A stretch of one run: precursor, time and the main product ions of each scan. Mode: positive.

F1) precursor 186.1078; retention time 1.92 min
<peaks>
84.965|102
95.086|587
140.107|999
141.126|119
143.993|119
151.074|79
162.009|141
165.003|141
166.995|64
176.952|122
</peaks>

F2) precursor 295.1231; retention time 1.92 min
<peaks>
91.056|88
101.061|79
120.080|662
136.073|188
137.094|54
147.055|64
166.085|999
167.094|82
189.121|114
213.043|99
229.034|91
231.058|75
232.096|353
249.031|76
249.162|153
257.962|79
261.907|92
273.057|75
276.013|80
276.892|55
277.174|58
278.110|152
</peaks>

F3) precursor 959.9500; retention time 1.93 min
<peaks>
407.065|184
537.767|118
570.883|130
595.298|171
651.619|91
661.706|68
676.814|109
689.917|178
738.652|29
765.971|134
769.113|120
772.954|186
783.947|237
839.097|37
958.022|93
959.961|999
</peaks>

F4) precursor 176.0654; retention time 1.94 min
<peaks>
87.043|38
97.968|31
125.000|27
138.969|20
139.969|36
141.049|43
141.958|55
143.005|9
153.998|26
154.055|112
156.968|24
158.007|39
158.970|50
159.965|29
176.069|999
</peaks>

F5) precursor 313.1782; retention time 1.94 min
<peaks>
101.061|704
131.069|196
133.085|403
137.059|160
139.044|162
140.073|246
145.082|688
149.059|233
157.080|164
163.094|327
180.079|270
189.117|186
190.108|207
192.894|285
195.119|164
207.120|999
216.144|170
219.085|264
240.146|180
255.065|203
295.171|307
311.123|313
</peaks>

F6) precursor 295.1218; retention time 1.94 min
<peaks>
86.095|106
120.079|407
130.048|117
136.076|290
150.075|66
161.116|57
166.085|999
167.087|110
173.131|75
186.095|115
209.037|60
233.904|94
242.070|97
249.159|186
250.163|80
250.947|79
267.896|57
270.890|101
271.042|60
276.932|90
279.105|75
286.118|98
</peaks>

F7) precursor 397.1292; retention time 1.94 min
<peaks>
175.026|43
193.036|36
219.051|56
263.078|110
265.847|31
281.091|48
307.106|63
351.132|999
352.137|145
386.125|34
395.191|32
</peaks>

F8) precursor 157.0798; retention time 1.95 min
<peaks>
123.083|75
133.052|35
133.988|83
141.092|108
157.082|999
</peaks>

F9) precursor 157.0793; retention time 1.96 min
<peaks>
95.088|96
120.977|111
124.085|141
157.083|999
</peaks>

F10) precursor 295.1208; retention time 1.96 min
<peaks>
99.130|129
107.070|218
120.079|604
130.046|408
136.072|137
166.084|999
166.115|92
189.107|212
225.892|207
229.024|113
232.064|209
235.049|140
237.118|157
248.941|144
249.161|434
251.114|164
265.083|92
266.910|281
278.097|164
289.961|87
</peaks>

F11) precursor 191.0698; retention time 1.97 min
<peaks>
118.085|214
143.998|183
144.099|999
146.037|70
146.099|31
147.047|472
148.990|173
149.009|188
156.961|114
160.054|196
167.947|307
172.097|485
175.037|217
177.052|206
191.069|805
</peaks>

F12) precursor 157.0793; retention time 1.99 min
<peaks>
95.086|276
116.000|75
123.082|97
138.991|70
157.083|999
</peaks>

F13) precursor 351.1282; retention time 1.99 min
<peaks>
115.073|215
184.095|295
196.130|211
216.060|191
217.202|87
264.159|272
267.027|305
270.098|194
272.887|272
274.965|134
298.947|111
306.862|174
307.101|999
308.116|161
321.157|238
326.918|235
329.991|432
331.243|245
334.165|188
348.930|174
349.178|814
349.214|248
</peaks>

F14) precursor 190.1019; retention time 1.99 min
<peaks>
118.086|152
143.993|117
144.101|999
145.101|98
160.058|168
163.024|89
</peaks>

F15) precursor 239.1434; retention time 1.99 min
<peaks>
89.056|178
107.062|190
133.083|373
159.980|230
177.109|260
181.150|160
194.909|171
195.128|347
200.945|244
209.047|237
218.065|295
219.156|218
223.102|246
239.144|999
</peaks>

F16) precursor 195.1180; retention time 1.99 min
<peaks>
119.083|370
133.087|243
137.094|367
151.092|374
158.968|505
164.003|49
170.968|303
176.041|359
176.066|430
176.154|123
176.980|999
192.982|299
195.119|827
</peaks>

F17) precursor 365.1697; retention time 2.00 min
<peaks>
162.135|815
205.898|144
210.090|679
239.236|463
240.020|559
249.062|759
256.019|368
267.089|599
286.106|583
300.883|343
303.138|823
304.133|384
306.139|831
318.082|448
318.993|679
321.121|999
322.186|815
329.003|615
336.111|535
337.207|663
354.147|192
363.232|304
</peaks>

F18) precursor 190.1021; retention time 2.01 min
<peaks>
85.008|121
134.942|103
140.950|78
143.140|91
143.996|266
144.102|999
145.111|172
146.104|108
152.948|58
162.010|105
170.966|104
190.105|638
</peaks>

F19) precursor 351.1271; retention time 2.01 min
<peaks>
101.060|220
102.063|248
123.076|161
136.074|369
189.044|242
198.936|186
201.129|208
207.050|261
219.039|223
232.938|155
237.066|171
245.127|227
246.020|264
251.209|164
263.083|236
269.106|472
292.830|87
307.112|189
319.385|87
349.184|999
</peaks>

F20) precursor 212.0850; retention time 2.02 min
<peaks>
105.037|383
128.955|91
133.978|610
161.017|570
175.014|308
182.068|409
195.118|999
</peaks>

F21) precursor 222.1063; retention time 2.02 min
<peaks>
90.975|34
156.100|40
168.074|49
222.108|999
</peaks>

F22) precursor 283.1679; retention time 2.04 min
<peaks>
89.059|376
107.069|33
131.071|47
133.085|999
134.090|38
177.110|500
178.114|31
195.120|120
222.106|43
239.146|93
265.165|40
267.190|41
</peaks>

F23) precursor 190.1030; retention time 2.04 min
<peaks>
84.960|119
120.088|99
128.066|60
132.042|111
143.960|67
144.101|999
144.167|43
145.105|60
149.025|135
151.128|103
152.958|91
154.967|55
162.002|121
172.096|198
172.131|66
184.994|49
190.105|489
</peaks>

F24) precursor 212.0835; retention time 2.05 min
<peaks>
144.008|440
165.055|175
165.938|593
194.947|271
195.122|999
210.158|660
</peaks>

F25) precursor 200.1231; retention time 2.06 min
<peaks>
95.085|98
112.111|88
154.121|999
155.126|115
200.127|739
</peaks>

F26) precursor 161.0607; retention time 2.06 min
<peaks>
95.027|10
104.034|14
117.039|38
119.001|18
126.043|53
139.050|323
140.050|20
142.999|15
143.993|18
145.014|33
148.057|93
161.063|999
</peaks>

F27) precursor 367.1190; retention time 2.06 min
<peaks>
189.044|59
207.055|35
233.068|77
251.080|78
277.092|131
278.105|45
321.121|999
322.122|126
</peaks>

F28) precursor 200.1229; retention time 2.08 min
<peaks>
95.086|148
112.112|161
154.121|999
155.125|72
182.119|39
200.127|713
</peaks>

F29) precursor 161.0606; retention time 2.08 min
<peaks>
100.989|9
104.030|5
113.038|5
117.038|22
118.999|6
126.043|34
127.043|6
131.975|5
135.044|5
139.051|150
141.047|5
142.999|6
145.018|26
147.016|5
148.056|51
161.063|999
</peaks>

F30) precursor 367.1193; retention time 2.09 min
<peaks>
189.042|41
207.053|66
233.068|130
251.078|137
277.095|252
321.122|999
322.127|86
</peaks>

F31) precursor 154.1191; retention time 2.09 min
<peaks>
93.043|19
95.085|133
112.114|219
112.150|39
133.969|32
135.965|30
154.121|999
</peaks>

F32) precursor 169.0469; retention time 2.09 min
<peaks>
134.966|89
147.035|330
158.068|104
169.049|999
</peaks>

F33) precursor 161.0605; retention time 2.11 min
<peaks>
113.033|12
117.037|52
119.005|11
125.987|13
126.043|49
135.048|15
137.012|25
139.050|353
143.994|12
145.015|46
148.056|87
161.064|999
</peaks>

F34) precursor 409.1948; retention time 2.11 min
<peaks>
177.107|140
210.115|149
232.152|234
233.067|405
251.088|214
274.096|191
274.770|167
277.098|173
283.186|185
283.206|189
285.212|178
297.194|162
300.900|162
321.120|999
322.128|277
327.189|173
352.142|162
352.879|137
357.884|171
363.199|133
388.894|356
407.227|137
</peaks>

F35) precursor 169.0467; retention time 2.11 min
<peaks>
107.956|124
134.032|110
137.058|249
146.040|191
153.020|129
160.988|108
169.050|999
</peaks>

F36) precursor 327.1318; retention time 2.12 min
<peaks>
89.065|51
128.070|30
133.083|49
175.055|131
177.111|79
193.065|257
194.066|60
195.059|37
211.139|38
280.158|67
283.177|182
284.180|59
303.231|31
307.132|999
307.283|52
308.134|192
325.216|32
</peaks>

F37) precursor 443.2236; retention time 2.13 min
<peaks>
161.063|999
302.148|201
303.157|42
321.117|44
</peaks>

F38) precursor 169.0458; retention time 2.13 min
<peaks>
128.053|151
137.058|125
138.032|171
138.094|126
141.055|107
147.051|168
169.047|999
</peaks>

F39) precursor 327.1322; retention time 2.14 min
<peaks>
119.030|50
123.025|53
159.072|55
161.062|77
170.116|48
175.031|52
193.066|216
195.057|81
223.105|62
224.129|109
247.146|81
249.132|86
266.149|66
267.267|46
280.163|106
283.172|171
284.182|48
307.131|999
308.137|125
309.135|71
315.845|50
327.132|129
</peaks>

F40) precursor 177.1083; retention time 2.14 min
<peaks>
113.965|589
130.990|145
133.980|870
140.116|677
153.077|918
158.947|597
158.967|999
159.967|782
174.977|814
177.108|524
</peaks>

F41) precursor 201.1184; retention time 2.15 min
<peaks>
95.084|87
97.100|34
112.112|67
123.078|122
140.107|903
141.108|89
154.122|224
157.084|31
157.112|40
158.116|999
166.086|67
176.985|41
178.108|35
179.099|41
183.111|324
184.109|74
184.972|40
194.967|32
</peaks>

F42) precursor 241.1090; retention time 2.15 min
<peaks>
84.043|41
112.073|58
134.092|68
173.052|54
181.083|999
182.085|136
185.901|52
219.025|57
223.168|41
224.062|39
241.113|353
</peaks>

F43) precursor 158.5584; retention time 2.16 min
<peaks>
95.077|488
107.953|493
113.961|300
114.101|533
115.983|152
135.005|412
139.050|103
140.106|999
141.962|412
148.051|641
</peaks>

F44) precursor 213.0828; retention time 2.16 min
<peaks>
138.044|174
143.996|165
154.051|226
160.057|999
160.104|59
160.146|34
167.061|183
182.086|292
193.927|47
193.977|174
194.926|170
195.014|163
195.125|404
196.126|190
206.985|194
</peaks>

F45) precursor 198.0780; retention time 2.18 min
<peaks>
95.081|138
132.041|249
135.042|177
145.048|194
153.047|204
153.112|164
153.954|151
154.054|999
154.122|158
155.024|279
158.115|196
163.006|102
167.022|173
174.981|224
176.067|752
176.978|198
180.099|94
181.037|185
189.044|153
192.983|147
193.038|177
195.048|96
</peaks>

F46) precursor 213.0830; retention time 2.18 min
<peaks>
113.020|58
120.031|110
130.092|81
133.083|109
141.057|68
144.000|49
145.051|152
154.058|192
160.055|246
182.068|529
183.064|80
195.118|358
196.981|92
197.025|122
213.086|999
</peaks>

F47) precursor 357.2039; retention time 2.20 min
<peaks>
87.040|81
89.060|333
101.058|408
107.074|62
133.085|999
134.089|72
145.085|785
151.097|252
177.111|476
178.115|115
189.111|368
195.122|248
195.163|90
207.123|197
216.131|72
241.164|70
251.147|172
254.133|65
269.159|140
313.189|219
331.232|67
339.199|90
</peaks>

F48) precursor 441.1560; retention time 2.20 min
<peaks>
219.051|48
263.080|77
307.104|51
351.129|117
395.157|999
396.159|159
</peaks>

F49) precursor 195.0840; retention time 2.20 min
<peaks>
89.057|129
107.072|106
133.087|137
138.040|116
142.955|87
158.970|248
165.040|43
174.058|175
176.979|189
195.086|999
</peaks>

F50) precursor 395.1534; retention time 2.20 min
<peaks>
101.074|246
159.096|486
178.085|546
215.141|480
216.097|360
221.103|360
232.076|431
237.067|590
245.066|524
263.078|278
264.086|278
265.093|437
278.926|502
285.152|398
289.104|344
294.190|464
307.109|437
349.031|262
351.137|999
351.209|557
393.170|415
393.210|666
</peaks>

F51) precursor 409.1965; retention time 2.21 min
<peaks>
95.090|60
112.107|43
157.137|41
182.079|70
225.116|46
228.122|48
250.973|69
265.094|60
310.910|34
314.110|48
324.157|36
339.827|43
347.100|35
347.164|128
365.957|34
369.120|81
369.391|80
370.879|47
388.972|51
391.100|42
405.086|36
409.202|999
</peaks>

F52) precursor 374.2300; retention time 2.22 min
<peaks>
89.059|41
133.085|139
145.084|30
195.121|55
207.119|35
357.211|999
358.213|169
</peaks>

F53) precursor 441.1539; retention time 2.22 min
<peaks>
116.069|32
189.047|34
202.995|35
209.056|33
219.052|58
245.070|42
263.079|87
289.099|33
307.106|152
308.108|31
333.129|38
344.172|37
351.130|94
393.157|37
395.158|999
396.162|243
397.164|63
</peaks>

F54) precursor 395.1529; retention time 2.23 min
<peaks>
84.081|578
155.044|421
156.074|518
166.090|439
199.065|421
219.052|999
233.075|379
263.072|620
276.188|439
298.061|578
300.758|403
301.851|535
317.855|560
325.217|427
336.026|385
349.846|379
351.122|451
363.093|355
369.265|415
380.392|951
392.204|728
393.160|812
</peaks>

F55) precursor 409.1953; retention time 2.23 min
<peaks>
192.108|49
207.109|73
223.029|50
244.931|56
248.975|41
253.095|70
276.899|45
311.890|44
321.063|51
338.871|46
347.947|61
348.192|57
352.871|44
368.352|64
373.952|76
388.891|39
389.214|38
407.045|43
407.193|41
407.250|46
407.378|38
409.201|999
</peaks>

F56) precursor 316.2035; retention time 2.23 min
<peaks>
102.090|448
123.117|365
159.111|154
173.129|122
181.047|169
184.170|175
198.081|198
201.125|176
209.080|143
222.142|145
233.038|159
235.116|120
248.012|155
251.154|138
255.120|999
279.901|117
280.701|281
288.097|169
291.084|136
295.920|132
314.158|152
314.308|154
</peaks>

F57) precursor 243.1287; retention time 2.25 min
<peaks>
84.044|62
86.092|158
127.005|93
132.097|62
157.077|70
157.109|122
197.127|999
198.111|63
225.122|217
243.131|611
</peaks>

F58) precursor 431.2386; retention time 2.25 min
<peaks>
89.061|462
133.084|388
145.085|293
163.097|334
163.134|322
181.113|326
189.091|330
191.123|322
197.144|330
219.115|367
236.167|405
243.119|330
252.149|285
325.176|413
366.855|314
393.016|281
394.061|326
395.155|999
396.183|297
400.882|293
421.194|528
429.235|351
</peaks>

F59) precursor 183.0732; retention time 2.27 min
<peaks>
117.034|75
126.040|89
139.051|506
148.060|49
149.995|34
152.059|39
159.968|93
161.063|999
162.058|34
163.025|70
165.006|38
181.036|48
</peaks>

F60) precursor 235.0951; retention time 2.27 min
<peaks>
101.063|170
151.998|139
160.046|65
162.088|201
169.057|180
179.071|127
182.068|469
199.927|133
204.081|162
213.086|115
217.198|70
220.108|199
225.065|192
235.098|999
</peaks>

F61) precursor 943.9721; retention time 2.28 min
<peaks>
98.029|162
184.072|603
290.747|288
311.166|135
349.177|999
432.261|504
436.496|837
473.120|603
499.793|324
628.279|774
659.389|603
682.504|792
684.804|882
769.973|180
770.212|558
771.001|585
781.380|405
857.740|603
861.670|513
877.022|558
</peaks>

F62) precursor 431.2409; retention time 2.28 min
<peaks>
101.059|246
133.086|412
145.015|300
145.083|284
157.090|249
177.102|279
189.112|999
190.106|244
207.122|364
225.129|268
228.119|260
285.860|346
295.172|287
325.199|270
327.201|246
367.156|279
381.661|241
387.222|353
395.152|466
408.887|284
412.211|246
429.232|332
</peaks>

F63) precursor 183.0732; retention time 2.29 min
<peaks>
117.037|13
118.999|8
126.042|15
139.050|41
148.056|10
161.064|227
162.067|7
181.036|8
183.077|999
</peaks>

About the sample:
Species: Homo sapiens
MS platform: maXis
Extract: ethanol-water 1:1
Method: C18 reverse phase, ESI positive, maXis
Material: facial skin swab
Clinical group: healthy
Study: Shiseido skin samples
